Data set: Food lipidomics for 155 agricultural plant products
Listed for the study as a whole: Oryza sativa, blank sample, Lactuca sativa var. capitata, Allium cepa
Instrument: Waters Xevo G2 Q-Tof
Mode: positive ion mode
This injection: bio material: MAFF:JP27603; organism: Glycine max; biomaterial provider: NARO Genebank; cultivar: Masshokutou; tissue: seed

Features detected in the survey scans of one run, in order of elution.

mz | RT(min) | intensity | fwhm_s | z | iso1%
141.092 | 2.15 | 9.6e2 | 4 | - | -
271.160 | 2.15 | 6.4e2 | 5 | - | -
295.184 | 2.15 | 5.8e2 | 6 | - | -
352.320 | 2.16 | 1.8e3 | 8 | - | -
251.184 | 2.16 | 9.4e2 | 11 | - | -
267.121 | 2.16 | 8.0e2 | 3 | - | -
274.165 | 2.16 | 7.5e2 | 12 | - | -
199.169 | 2.16 | 6.6e2 | 10 | - | -
237.221 | 2.17 | 1.4e3 | 3 | - | -
199.131 | 2.17 | 8.2e2 | 4 | - | -
257.135 | 2.17 | 6.7e2 | 3 | - | -
207.156 | 2.17 | 6.5e2 | 4 | - | -
285.219 | 2.17 | 5.8e2 | 6 | - | -
533.269 | 2.19 | 1.3e3 | 4 | - | -
496.319 | 2.19 | 1.2e3 | 3 | - | -
179.070 | 2.19 | 9.2e2 | 6 | - | -
844.547 | 2.19 | 8.6e2 | 5 | - | -
193.122 | 2.19 | 6.6e2 | 10 | - | -
211.169 | 2.19 | 5.9e2 | 10 | - | -
130.161 | 2.19 | 5.8e2 | 9 | - | -
422.292 | 2.19 | 5.8e2 | 7 | - | -
213.113 | 2.21 | 1.2e3 | 15 | - | -
267.152 | 2.23 | 8.8e2 | 6 | - | -
275.254 | 2.23 | 7.1e2 | 9 | - | -
211.134 | 2.25 | 1.9e3 | 3 | - | -
255.160 | 2.25 | 1.3e3 | 8 | - | -
185.082 | 2.25 | 6.3e2 | 6 | - | -
139.052 | 2.26 | 8.3e2 | 2 | - | -
115.078 | 2.26 | 7.5e2 | 6 | - | -
227.203 | 2.26 | 5.8e2 | 8 | - | -
190.957 | 2.27 | 1.6e3 | 32 | - | -
391.289 | 2.27 | 1.0e3 | 3 | - | -
246.169 | 2.27 | 1.0e3 | 8 | - | -
213.147 | 2.27 | 9.2e2 | 6 | - | -
244.151 | 2.27 | 8.0e2 | 7 | - | -
215.132 | 2.27 | 6.5e2 | 5 | - | -
257.137 | 2.27 | 5.8e2 | 3 | - | -
438.382 | 2.27 | 5.7e2 | 10 | - | -
244.154 | 2.27 | 9.0e2 | 5 | - | -
209.117 | 2.28 | 1.2e3 | 2 | - | -
155.110 | 2.28 | 9.3e2 | 4 | - | -
318.191 | 2.28 | 8.8e2 | 4 | - | -
185.118 | 2.28 | 8.6e2 | 5 | - | -
115.076 | 2.28 | 7.6e2 | 3 | - | -
262.162 | 2.28 | 7.2e2 | 4 | - | -
171.151 | 2.28 | 1.0e3 | 6 | - | -
211.100 | 2.28 | 8.6e2 | 3 | - | -
229.109 | 2.28 | 5.7e2 | 3 | - | -
228.197 | 2.29 | 1.8e3 | 6 | - | -
144.983 | 2.29 | 1.3e3 | 33 | - | -
211.135 | 2.29 | 2.0e3 | 2 | - | -
812.547 | 2.29 | 1.5e3 | 9 | - | -
269.244 | 2.29 | 1.1e3 | 4 | - | -
255.197 | 2.29 | 6.9e2 | 10 | - | -
246.175 | 2.29 | 6.5e2 | 3 | - | -
263.239 | 2.29 | 5.8e2 | 2 | - | -
846.534 | 2.29 | 9.8e2 | 2 | - | -
185.083 | 2.29 | 7.3e2 | 10 | - | -
269.140 | 2.29 | 7.2e2 | 1 | - | -
318.200 | 2.29 | 7.1e2 | 1 | - | -
179.108 | 2.29 | 6.4e2 | 5 | - | -
274.167 | 2.29 | 5.7e2 | 1 | - | -
195.138 | 2.30 | 1.2e3 | 5 | - | -
353.338 | 2.30 | 1.2e3 | 7 | - | -
225.113 | 2.30 | 1.1e3 | 4 | - | -
260.154 | 2.30 | 9.1e2 | 3 | - | -
311.293 | 2.30 | 9.1e2 | 6 | - | -
221.117 | 2.30 | 7.1e2 | 3 | - | -
188.958 | 2.30 | 1.6e3 | 2 | - | -
524.371 | 2.30 | 1.2e3 | 2 | - | -
288.181 | 2.30 | 1.1e3 | 2 | - | -
828.541 | 2.30 | 8.0e2 | 6 | - | -
225.146 | 2.30 | 7.0e2 | 4 | - | -
139.077 | 2.30 | 6.9e2 | 5 | - | -
137.096 | 2.30 | 6.7e2 | 5 | - | -
119.088 | 2.30 | 6.6e2 | 6 | - | -
215.163 | 2.30 | 6.4e2 | 3 | - | -
269.171 | 2.30 | 6.0e2 | 4 | - | -
848.535 | 2.30 | 5.7e2 | 2 | - | -
155.106 | 2.31 | 1.3e3 | 7 | - | -
239.129 | 2.31 | 8.7e2 | 4 | - | -
255.233 | 2.31 | 6.8e2 | 3 | - | -
812.535 | 2.31 | 1.6e3 | 8 | - | -
288.177 | 2.31 | 9.0e2 | 4 | - | -
267.155 | 2.31 | 8.4e2 | 5 | - | -
139.050 | 2.31 | 6.7e2 | 2 | - | -
199.135 | 2.32 | 8.5e2 | 4 | - | -
281.174 | 2.32 | 8.0e2 | 2 | - | -
848.565 | 2.32 | 7.8e2 | 2 | - | -
193.124 | 2.32 | 5.9e2 | 14 | - | -
299.264 | 2.32 | 5.8e2 | 3 | - | -
810.518 | 2.32 | 1.1e3 | 2 | - | -
650.441 | 2.32 | 1.0e3 | 6 | - | -
197.153 | 2.32 | 6.5e2 | 6 | - | -
258.113 | 2.33 | 6.0e2 | 3 | - | -
215.127 | 2.33 | 5.8e2 | 8 | - | -
300.291 | 2.33 | 1.7e3 | 3 | - | -
830.549 | 2.33 | 1.6e3 | 5 | - | -
847.554 | 2.33 | 1.2e3 | 5 | - | -
815.564 | 2.33 | 1.1e3 | 6 | 1 | 36
